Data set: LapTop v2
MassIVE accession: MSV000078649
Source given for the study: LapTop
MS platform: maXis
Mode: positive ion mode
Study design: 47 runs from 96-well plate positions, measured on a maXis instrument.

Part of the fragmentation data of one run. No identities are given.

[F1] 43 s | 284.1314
95.981  0.11
109.047  0.12
110.039  0.37
120.999  0.15
131.063  0.11
135.031  0.63
136.061  0.11
141.075  0.11
149.084  0.11
151.030  0.14
152.029  0.10
152.057  1.00
153.047  0.12
153.073  0.11
155.064  0.10
155.114  0.11
156.957  0.10
166.085  0.13
181.045  0.11
197.019  0.12
210.079  0.11
210.968  0.11

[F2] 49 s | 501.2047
96.104  0.48
157.048  0.47
157.094  0.49
178.048  0.48
179.089  0.65
225.042  0.43
241.140  0.44
241.846  0.53
255.047  0.43
257.106  0.44
261.103  0.51
269.010  0.47
303.188  0.42
317.082  0.78
344.882  0.43
354.146  0.46
365.135  1.00
365.179  0.47
366.140  0.49
387.123  0.43
409.110  0.43
457.088  0.44

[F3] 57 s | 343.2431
80.905  0.12
105.034  0.25
156.002  0.11
157.088  0.16
163.075  0.27
167.000  0.12
183.049  0.12
183.099  1.00
184.105  0.26
185.111  0.13
193.075  0.12
195.067  0.22
195.101  0.24
197.022  0.12
205.091  0.12
207.064  0.12
213.023  0.13
222.148  0.12
223.029  0.12
233.013  0.12
235.051  0.14
278.057  0.12

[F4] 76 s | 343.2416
53.947  0.10
67.938  0.12
105.033  0.12
108.044  0.08
154.073  0.12
156.061  0.12
163.074  0.15
166.997  0.12
167.039  0.12
181.051  0.08
183.097  1.00
184.103  0.18
195.020  0.09
195.051  0.09
198.964  0.09
199.056  0.09
207.052  0.09
217.089  0.09
267.079  0.13
271.026  0.08
282.134  0.10
306.145  0.10

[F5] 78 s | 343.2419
105.035  0.46
119.088  0.13
127.042  0.12
137.926  0.13
143.002  0.12
158.979  0.12
160.989  0.13
162.970  0.12
163.081  0.17
165.088  0.15
166.998  0.13
167.104  0.14
180.992  0.12
181.084  0.24
182.084  0.14
183.099  1.00
184.103  0.22
203.041  0.13
215.084  0.12
229.009  0.12
245.067  0.12
313.224  0.14

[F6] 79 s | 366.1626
122.963  0.19
154.938  0.18
157.081  0.35
160.996  0.20
167.074  0.19
171.070  0.22
175.030  0.20
181.080  0.20
183.098  1.00
188.107  0.18
205.081  0.38
207.033  0.20
207.062  0.23
207.101  0.22
209.075  0.38
209.109  0.21
221.077  0.32
223.099  0.19
251.015  0.21
252.251  0.31
307.071  0.20
347.061  0.23

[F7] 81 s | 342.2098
105.034  0.56
107.090  0.09
124.143  0.11
137.056  0.11
156.900  0.12
158.098  0.11
163.072  0.16
164.002  0.10
165.089  0.10
179.033  0.10
181.083  0.20
183.098  1.00
184.107  0.18
185.111  0.10
186.102  0.10
195.001  0.10
195.029  0.11
227.063  0.11
227.084  0.10
255.028  0.10
262.111  0.13
275.150  0.14

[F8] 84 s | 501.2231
151.050  0.38
211.038  0.36
226.104  0.36
229.117  0.37
257.132  0.43
258.013  0.43
261.239  0.36
298.078  0.38
301.102  0.37
313.158  0.38
321.090  0.43
323.198  0.46
324.043  0.38
337.105  0.38
338.112  0.57
340.055  0.54
345.122  0.59
365.137  1.00
370.119  0.64
385.115  0.51
457.165  0.40
501.228  0.84

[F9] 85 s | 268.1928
109.060  0.32
111.946  0.29
119.082  0.29
149.128  0.27
155.082  0.32
157.085  1.00
158.095  0.30
175.114  0.29
178.996  0.34
181.016  0.31
181.057  0.26
183.114  0.26
197.056  0.62
209.085  0.32
209.121  0.52
223.187  0.26
227.849  0.31
249.144  0.69
250.140  0.29
251.093  0.30
253.003  0.28
260.995  0.30

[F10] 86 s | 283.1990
105.989  0.63
118.047  0.95
136.073  0.62
141.834  0.64
143.092  0.70
155.067  0.58
157.084  0.96
158.078  0.73
162.093  0.59
162.113  0.60
169.046  0.60
169.987  0.58
175.942  0.56
178.077  0.76
185.157  0.63
189.024  0.59
189.090  0.64
195.081  0.65
239.008  0.60
265.152  0.59
281.129  1.00
281.166  0.59

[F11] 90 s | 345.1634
105.032  0.40
105.852  0.12
153.051  0.31
154.060  0.12
155.076  0.12
163.076  0.12
166.998  0.12
167.077  0.13
169.024  0.11
170.054  0.12
180.088  0.12
183.100  1.00
184.099  0.20
185.062  0.12
185.095  0.13
185.116  0.12
201.011  0.11
213.041  0.12
215.032  0.11
215.909  0.12
229.008  0.12
245.014  0.11

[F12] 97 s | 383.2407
47.069  0.09
157.009  0.08
164.079  0.07
181.080  0.09
182.063  0.07
183.100  0.75
199.101  0.07
203.063  0.07
207.101  0.08
215.089  0.07
221.100  0.07
223.094  1.00
224.089  0.11
225.069  0.10
225.110  0.54
225.143  0.11
252.072  0.10
313.211  0.07
315.190  0.07
324.117  0.07
335.121  0.07
365.123  0.07

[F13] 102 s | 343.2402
45.070  0.05
82.066  0.06
83.063  0.06
99.899  0.05
105.034  0.24
106.043  0.04
135.153  0.04
135.950  0.06
145.097  0.05
155.121  0.05
157.022  0.05
165.087  0.12
181.051  0.04
181.086  0.15
183.099  1.00
184.102  0.14
185.102  0.05
198.936  0.05
223.098  0.09
232.025  0.06
239.038  0.05
295.116  0.06

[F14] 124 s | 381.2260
123.075  0.10
131.054  0.09
162.068  0.10
163.064  0.12
181.086  0.21
182.094  0.13
183.098  0.26
185.062  0.10
199.092  0.10
206.089  0.11
212.055  0.11
221.077  0.32
222.079  0.10
223.095  1.00
225.108  0.30
232.101  0.10
237.115  0.10
267.160  0.10
292.107  0.09
299.085  0.09
312.159  0.11
347.138  0.09

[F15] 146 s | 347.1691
107.048  0.12
109.029  0.15
110.036  0.34
111.044  0.26
121.069  0.12
123.040  0.12
125.058  0.56
139.040  0.36
152.041  0.12
153.055  1.00
154.062  0.78
155.039  0.13
156.081  0.13
165.017  0.12
167.076  0.13
170.060  0.17
172.057  0.12
174.058  0.14
175.048  0.14
179.034  0.14
185.082  0.77
199.042  0.13

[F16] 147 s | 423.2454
115.065  0.08
123.044  0.07
139.037  0.12
164.066  0.07
172.060  0.07
179.025  0.10
187.902  0.07
199.037  0.07
221.078  0.10
223.093  1.00
224.098  0.17
225.111  0.64
227.054  0.08
227.098  0.08
227.128  0.11
229.072  0.08
237.006  0.06
252.124  0.07
267.108  0.07
293.117  0.10
328.039  0.07
420.167  0.08

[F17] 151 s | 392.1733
58.940  0.14
95.025  0.13
104.116  0.14
119.047  0.15
123.046  0.17
147.046  0.53
148.046  0.14
151.039  1.00
165.053  0.15
173.065  0.13
185.057  0.22
205.054  0.14
209.079  0.19
211.107  0.14
223.098  0.24
239.087  0.14
258.147  0.13
261.082  0.20
285.074  0.28
303.087  0.22
304.087  0.32
355.026  0.14

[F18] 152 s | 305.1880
94.042  0.31
105.036  0.16
107.053  0.15
117.070  0.17
118.006  0.16
122.035  1.00
123.045  0.17
126.051  0.20
133.111  0.17
137.062  0.88
141.079  0.19
152.041  0.16
154.068  0.19
160.041  0.17
182.088  0.18
185.097  0.17
193.112  0.17
197.056  0.25
199.983  0.16
209.055  0.16
222.991  0.18
245.042  0.16

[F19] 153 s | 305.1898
91.056  0.13
94.041  0.32
122.037  1.00
125.062  0.13
137.060  0.92
138.065  0.25
141.067  0.16
142.084  0.15
152.061  0.43
152.886  0.15
153.071  0.19
170.071  0.16
173.054  0.14
181.065  0.24
181.118  0.13
186.067  0.24
190.114  0.14
195.052  0.14
197.075  0.15
223.009  0.14
241.080  0.13
303.160  0.13

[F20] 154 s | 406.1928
121.030  0.10
123.044  0.14
133.124  0.12
135.043  0.10
139.039  0.14
147.042  0.21
151.038  1.00
152.038  0.17
153.053  0.14
165.056  0.16
179.070  0.15
189.055  0.11
189.074  0.11
193.045  0.14
204.892  0.10
207.063  0.15
209.077  0.12
225.104  0.12
263.110  0.10
303.087  0.54
304.090  0.15
350.228  0.10

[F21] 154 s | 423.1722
119.050  0.20
123.044  0.48
139.039  1.00
147.045  0.67
151.036  0.20
161.062  0.57
163.045  0.24
165.056  0.15
167.111  0.13
179.069  0.12
181.040  0.18
187.079  0.15
199.933  0.14
201.014  0.13
205.085  0.21
207.066  0.24
208.061  0.12
223.094  0.40
225.074  0.12
225.108  0.15
233.092  0.13
291.081  0.24

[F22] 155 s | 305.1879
86.995  0.08
94.041  0.23
122.037  0.45
123.041  0.16
124.059  0.08
137.060  1.00
138.063  0.09
149.060  0.08
152.061  0.19
153.068  0.13
155.102  0.09
158.073  0.08
165.043  0.09
165.067  0.09
170.073  0.14
181.064  0.14
182.069  0.14
196.049  0.12
197.063  0.09
198.075  0.08
236.074  0.09
241.091  0.09

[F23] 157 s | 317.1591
109.027  0.22
117.070  0.16
121.028  0.16
127.038  0.33
134.036  0.21
139.036  0.23
145.063  0.17
151.042  0.20
152.047  0.35
163.040  0.33
167.072  0.23
167.834  0.19
177.059  0.18
178.063  0.17
179.035  0.31
181.095  0.24
181.785  0.17
182.054  1.00
194.056  0.47
195.064  0.16
197.082  0.58
217.133  0.17

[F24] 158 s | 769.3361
123.044  0.45
124.047  0.06
125.055  0.06
139.039  1.00
140.043  0.06
147.044  0.25
153.053  0.08
163.040  0.12
165.054  0.28
169.049  0.10
170.055  0.09
179.071  0.11
185.080  0.37
205.090  0.05
207.067  0.16
209.082  0.06
263.084  0.05
273.078  0.08
281.098  0.06
291.086  0.49
292.091  0.08
303.090  0.07

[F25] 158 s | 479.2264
139.035  0.36
147.042  0.26
153.057  0.51
154.057  0.23
167.069  0.37
170.057  0.39
178.060  0.49
182.056  0.38
185.081  0.43
194.057  0.80
195.061  0.23
197.080  0.53
205.085  0.27
209.080  0.46
219.066  0.31
220.070  0.26
235.098  0.24
241.140  0.21
251.124  1.00
263.096  0.47
267.118  0.25
281.104  0.23

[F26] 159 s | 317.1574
139.040  0.19
139.077  0.35
149.060  0.31
151.038  0.33
152.045  0.23
163.042  0.38
166.062  0.21
167.067  0.25
170.060  0.31
176.045  0.25
179.033  0.60
179.070  0.30
181.086  0.20
182.056  1.00
194.058  0.38
197.081  0.30
205.049  0.24
220.064  0.23
221.053  0.25
233.051  0.22
235.103  0.21
250.089  0.21

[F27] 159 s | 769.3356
123.043  0.36
124.045  0.11
125.061  0.08
139.040  1.00
140.044  0.11
140.050  0.09
147.044  0.12
153.053  0.16
163.039  0.09
165.054  0.16
169.049  0.10
179.070  0.10
181.057  0.12
185.081  0.47
207.063  0.15
250.114  0.08
263.099  0.09
291.084  0.59
292.087  0.09
404.669  0.07
467.185  0.14
501.157  0.19

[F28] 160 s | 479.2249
127.040  0.17
153.057  0.24
154.061  0.19
159.079  0.19
166.060  0.27
167.071  0.46
170.056  0.23
178.064  0.35
179.072  0.19
182.061  0.37
183.067  0.15
185.081  0.47
191.069  0.15
192.078  0.19
194.057  0.55
197.085  0.55
209.079  0.38
220.074  0.17
251.090  0.27
251.126  1.00
263.093  0.38
283.148  0.17

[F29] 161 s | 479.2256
152.047  0.33
153.056  0.58
154.062  0.24
166.063  0.32
167.069  0.39
170.055  0.73
178.063  0.58
181.085  0.26
182.058  0.68
185.080  0.86
192.079  0.26
194.058  0.88
197.079  0.64
209.081  0.52
220.073  0.28
222.091  0.25
227.092  0.30
235.097  0.25
251.125  1.00
263.090  0.64
281.099  0.32
281.137  0.30

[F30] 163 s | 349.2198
95.013  0.16
110.036  0.35
111.043  0.29
123.043  0.09
124.051  0.09
125.060  0.96
126.065  0.09
127.038  0.12
136.054  0.08
139.038  0.36
140.044  0.08
153.055  0.95
154.061  0.82
155.035  0.08
155.065  0.10
167.068  0.08
170.058  0.12
171.060  0.08
182.056  0.08
185.082  1.00
186.083  0.07
211.076  0.10

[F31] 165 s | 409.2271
105.066  0.34
109.024  0.36
151.040  0.37
162.063  0.48
166.056  0.36
184.072  0.49
185.138  0.34
207.098  0.34
209.080  0.58
210.062  0.35
211.096  0.51
219.009  0.36
223.090  0.36
223.117  0.46
228.131  0.36
243.063  0.40
251.124  0.36
272.803  0.41
278.159  1.00
298.118  0.40
301.114  0.35
318.202  0.35

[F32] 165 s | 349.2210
110.039  0.17
125.060  0.83
139.040  0.36
141.067  0.20
146.083  0.15
153.056  0.84
154.060  0.36
155.028  0.21
155.061  0.28
155.084  0.17
165.071  0.30
167.095  0.13
181.058  0.18
183.083  0.17
185.082  1.00
186.088  0.31
194.075  0.14
203.098  0.16
207.087  0.18
211.076  0.58
225.094  0.22
258.096  0.17

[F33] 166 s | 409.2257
111.010  0.21
117.068  0.23
124.039  0.40
127.040  0.21
133.026  0.22
136.062  0.49
137.072  0.20
148.066  0.20
167.074  0.25
178.085  0.23
208.032  0.22
209.081  0.82
214.119  0.20
223.096  0.29
225.113  0.41
239.127  0.24
241.147  0.40
265.897  0.21
278.157  1.00
279.166  0.37
344.225  0.20
391.186  0.32

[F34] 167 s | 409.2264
119.034  0.33
119.058  0.38
129.038  0.33
136.062  0.49
150.125  0.38
152.042  0.44
167.073  0.32
188.063  0.33
189.064  0.38
199.009  0.56
209.076  0.63
223.122  0.35
237.291  0.34
239.068  0.38
239.982  0.38
254.092  0.34
258.145  0.39
260.157  0.38
276.141  0.39
278.159  1.00
279.161  0.54
293.155  0.35

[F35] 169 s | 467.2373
107.090  0.17
137.098  0.16
139.032  0.21
159.002  0.18
181.047  0.45
182.047  0.18
209.074  0.20
210.077  0.21
212.018  0.17
234.083  0.24
251.125  0.71
265.139  0.44
267.122  0.30
267.158  0.17
269.133  0.23
279.121  0.26
281.140  1.00
282.138  0.18
283.105  0.21
283.153  0.94
284.152  0.22
449.178  0.32

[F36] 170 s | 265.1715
86.005  0.22
105.066  0.27
115.054  1.00
116.061  0.43
117.067  0.25
128.061  0.75
130.041  0.26
130.079  0.31
131.047  0.28
141.069  0.36
142.077  0.22
144.059  0.29
147.078  0.23
155.055  0.26
156.060  0.22
157.063  0.48
160.051  0.24
161.059  0.25
175.080  0.27
189.056  0.29
203.070  0.25
205.083  0.28

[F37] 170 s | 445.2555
105.070  0.16
111.044  0.18
119.085  0.13
133.065  0.22
133.103  0.12
135.081  0.12
145.100  0.18
147.080  0.22
151.075  0.11
159.080  0.16
159.117  0.17
175.074  0.35
187.112  0.31
189.089  0.16
193.085  0.28
199.110  0.23
201.126  0.17
217.123  0.12
247.133  0.17
265.143  1.00
266.146  0.17
283.164  0.24

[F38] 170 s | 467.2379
104.104  0.08
140.045  0.11
151.042  0.13
158.856  0.09
184.080  0.09
209.086  0.10
225.122  0.09
263.097  0.09
265.140  0.41
267.118  0.11
267.149  0.09
269.116  0.08
279.118  0.18
281.089  0.12
281.136  0.42
282.138  0.11
283.150  1.00
284.162  0.13
300.100  0.09
335.143  0.08
395.659  0.09
449.165  0.11

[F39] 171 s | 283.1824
91.054  0.68
99.984  0.47
107.046  0.49
109.062  0.46
116.988  0.46
119.049  0.52
137.051  0.47
141.070  0.46
147.075  0.66
151.072  0.70
151.106  0.68
153.075  0.48
165.070  0.49
166.051  0.52
167.037  0.70
182.090  0.47
191.028  0.58
196.110  0.79
244.119  0.49
247.123  0.64
265.141  0.91
281.132  1.00

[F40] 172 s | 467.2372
121.902  0.11
123.040  0.11
124.037  0.13
125.062  0.16
149.059  0.10
155.065  0.19
165.076  0.13
167.070  0.16
175.042  0.10
183.099  0.10
239.085  0.14
265.113  0.14
265.142  0.31
267.155  0.18
279.123  0.28
281.134  0.87
282.140  0.21
283.111  0.20
283.151  1.00
284.159  0.18
305.130  0.10
450.174  0.14

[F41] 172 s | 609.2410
147.078  0.23
151.081  0.20
205.045  0.51
249.107  0.24
265.143  1.00
266.144  0.36
267.083  0.30
267.155  0.40
283.118  0.22
283.149  0.27
284.148  0.21
307.116  0.28
321.152  0.28
323.152  0.25
351.143  0.21
353.200  0.20
365.138  0.37
367.161  0.32
369.184  0.35
606.220  0.32
607.208  0.30
609.241  0.21

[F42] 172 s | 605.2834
123.045  0.69
142.076  0.62
159.118  0.86
163.077  0.90
165.059  0.82
181.051  0.85
205.049  1.00
217.120  0.50
249.115  0.83
265.142  0.69
267.165  0.63
277.101  0.52
279.121  0.52
282.140  0.60
323.146  0.96
325.137  0.51
325.167  0.66
343.204  0.60
361.156  0.53
365.099  0.62
365.132  0.54
402.687  0.51

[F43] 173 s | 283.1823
95.048  0.24
97.065  0.40
105.070  0.42
107.049  0.24
107.088  0.24
109.066  0.24
115.058  0.44
118.071  0.25
119.089  0.25
121.032  0.23
123.053  0.24
123.083  0.26
130.084  0.26
131.049  0.26
136.076  0.24
151.040  0.28
153.060  0.25
159.150  0.30
171.023  0.25
223.089  0.24
265.141  1.00
281.136  0.26

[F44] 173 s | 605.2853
173.097  0.41
177.062  0.49
181.049  0.42
219.062  0.44
221.068  0.38
249.110  1.00
251.120  0.40
281.135  0.55
283.118  0.40
283.153  0.70
284.125  0.40
307.116  0.45
307.147  0.44
323.143  0.64
351.144  0.54
361.100  0.45
417.100  0.38
442.156  0.40
443.170  0.41
444.174  0.41
590.195  0.54
605.292  0.49

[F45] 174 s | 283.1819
97.028  0.25
109.062  0.42
117.072  0.23
126.029  0.24
126.966  0.23
131.872  0.22
133.030  0.25
133.097  0.22
134.044  0.22
135.883  0.22
137.065  0.23
142.072  0.24
144.055  0.45
144.091  0.29
145.075  0.24
160.092  0.24
165.084  0.23
167.011  0.22
167.081  0.23
206.129  0.26
265.139  1.00
281.138  0.65

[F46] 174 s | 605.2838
127.035  0.58
159.084  0.56
159.116  0.56
165.053  0.36
167.114  0.46
177.053  0.34
178.999  0.36
181.070  0.60
229.144  0.42
249.114  0.71
257.106  0.38
265.068  0.34
265.144  1.00
299.051  0.35
305.132  0.38
315.135  0.35
319.129  0.53
323.145  0.40
343.196  0.37
353.186  0.65
365.131  0.54
576.220  0.45

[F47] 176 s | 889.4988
119.087  0.03
123.077  0.05
147.079  0.04
159.077  0.06
159.119  0.05
171.126  0.04
173.140  0.04
175.076  0.04
187.112  0.10
193.086  0.09
199.112  0.05
201.126  0.04
211.109  0.07
217.121  0.03
229.122  0.08
235.132  0.04
247.134  0.17
248.133  0.04
249.114  0.07
265.143  1.00
266.149  0.19
431.163  0.05

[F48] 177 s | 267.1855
103.054  0.33
105.069  0.27
115.054  1.00
116.060  0.84
117.067  0.52
128.062  0.65
129.069  0.59
131.048  0.40
141.071  0.84
144.056  0.84
145.063  0.51
157.065  0.50
159.081  0.32
160.051  0.30
161.059  0.40
170.072  0.29
171.041  0.46
174.065  0.38
175.076  0.35
185.057  0.27
189.053  0.35
204.075  0.38

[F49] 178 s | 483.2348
137.061  0.31
163.021  0.17
166.075  0.19
194.073  0.22
217.085  0.19
225.112  0.24
235.094  0.17
237.089  0.20
240.131  0.16
250.102  0.16
251.127  0.20
253.132  0.17
265.085  0.24
267.149  0.19
279.110  0.19
281.134  0.33
282.085  0.17
283.146  0.64
284.156  0.18
285.111  0.25
293.093  0.19
481.257  1.00

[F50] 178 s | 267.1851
115.055  0.45
116.060  0.31
117.070  0.24
128.063  1.00
129.068  0.57
141.069  0.65
142.075  0.20
144.058  0.35
145.064  0.29
155.058  0.19
157.065  0.47
159.081  0.43
160.052  0.24
160.082  0.19
161.094  0.20
170.070  0.46
171.045  0.33
173.060  0.39
187.074  0.44
189.052  0.19
203.069  0.39
249.111  0.35

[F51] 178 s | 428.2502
104.105  0.10
109.028  0.08
124.999  0.19
125.106  0.06
145.075  0.08
149.071  0.05
158.068  0.10
166.061  0.09
167.063  0.07
172.088  0.08
173.096  0.08
177.052  0.07
181.085  0.12
183.114  0.07
184.074  1.00
207.101  0.07
221.117  0.09
225.109  0.08
233.118  0.11
251.121  0.07
267.156  0.08
410.199  0.06

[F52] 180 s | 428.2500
95.087  0.08
104.106  0.18
117.068  0.09
122.099  0.05
124.999  0.38
125.096  0.11
129.072  0.09
141.075  0.12
144.062  0.07
145.065  0.08
151.035  0.07
166.060  0.07
173.093  0.08
184.073  1.00
185.081  0.16
189.094  0.08
199.107  0.07
233.115  0.11
245.138  0.16
267.155  0.17
343.068  0.05
410.186  0.09

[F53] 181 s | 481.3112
137.062  0.69
165.069  0.37
167.070  0.21
175.075  0.27
221.065  0.22
223.071  0.23
225.086  0.28
225.103  0.31
233.122  0.22
239.129  0.23
251.070  0.27
253.134  0.21
265.084  0.36
265.144  0.23
266.095  0.29
267.154  1.00
269.179  0.29
271.093  0.22
271.114  0.30
283.153  0.25
285.109  0.26
297.118  0.27

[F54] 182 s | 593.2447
181.048  1.00
189.047  0.62
193.088  0.44
249.112  0.50
250.083  0.54
251.094  0.45
283.156  0.37
293.153  0.53
307.113  0.52
309.137  0.92
321.079  0.36
323.151  0.39
327.163  0.39
339.138  0.39
347.148  0.39
349.147  0.44
351.165  0.96
353.158  0.37
353.192  0.45
365.086  0.44
365.145  0.36
369.230  0.38

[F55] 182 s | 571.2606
99.042  0.04
133.072  0.04
140.046  0.06
142.025  0.06
153.052  0.05
161.063  0.05
167.073  0.08
169.076  0.03
181.050  1.00
182.052  0.14
183.052  0.09
199.062  0.06
219.102  0.06
249.117  0.04
267.156  0.04
283.073  0.03
323.150  0.06
325.161  0.05
326.098  0.05
343.106  0.04
569.198  0.05
569.310  0.20

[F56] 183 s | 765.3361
159.080  0.21
181.049  0.55
189.091  0.27
205.048  0.18
219.100  0.22
249.112  0.90
271.119  0.19
272.118  0.23
309.144  0.19
391.187  0.23
415.188  0.23
441.166  0.30
463.227  0.26
476.667  0.19
515.186  0.40
516.198  0.20
519.715  0.18
559.188  0.21
593.189  0.24
602.198  0.35
603.196  1.00
604.200  0.23

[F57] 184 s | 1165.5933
187.079  0.01
219.102  0.01
233.118  0.02
237.112  0.01
249.114  1.00
250.117  0.15
251.124  0.04
267.124  0.11
268.127  0.02

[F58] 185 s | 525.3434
137.060  0.26
151.038  0.38
181.050  0.88
190.095  0.32
213.050  0.40
219.103  1.00
249.111  0.27
258.144  0.28
265.139  0.51
266.081  0.44
267.158  0.77
268.158  0.30
279.118  0.33
279.144  0.34
281.134  0.42
282.142  0.40
283.154  0.56
291.157  0.34
307.110  0.28
323.178  0.27
351.219  0.32
353.196  0.32

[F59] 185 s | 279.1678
66.020  0.20
107.047  0.44
115.053  0.65
116.059  0.53
128.064  0.39
129.067  0.57
132.080  0.19
133.065  0.23
152.061  0.27
153.071  0.22
165.068  0.23
166.069  0.26
181.058  0.25
181.099  0.22
191.085  0.33
194.072  0.24
195.084  0.24
204.090  0.23
211.077  1.00
212.075  0.26
225.092  0.56
237.094  0.23

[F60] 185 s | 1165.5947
187.076  0.02
219.100  0.02
233.084  0.01
233.117  0.01
237.115  0.03
249.113  1.00
250.116  0.16
251.124  0.04
267.124  0.10
268.126  0.01
417.150  0.02
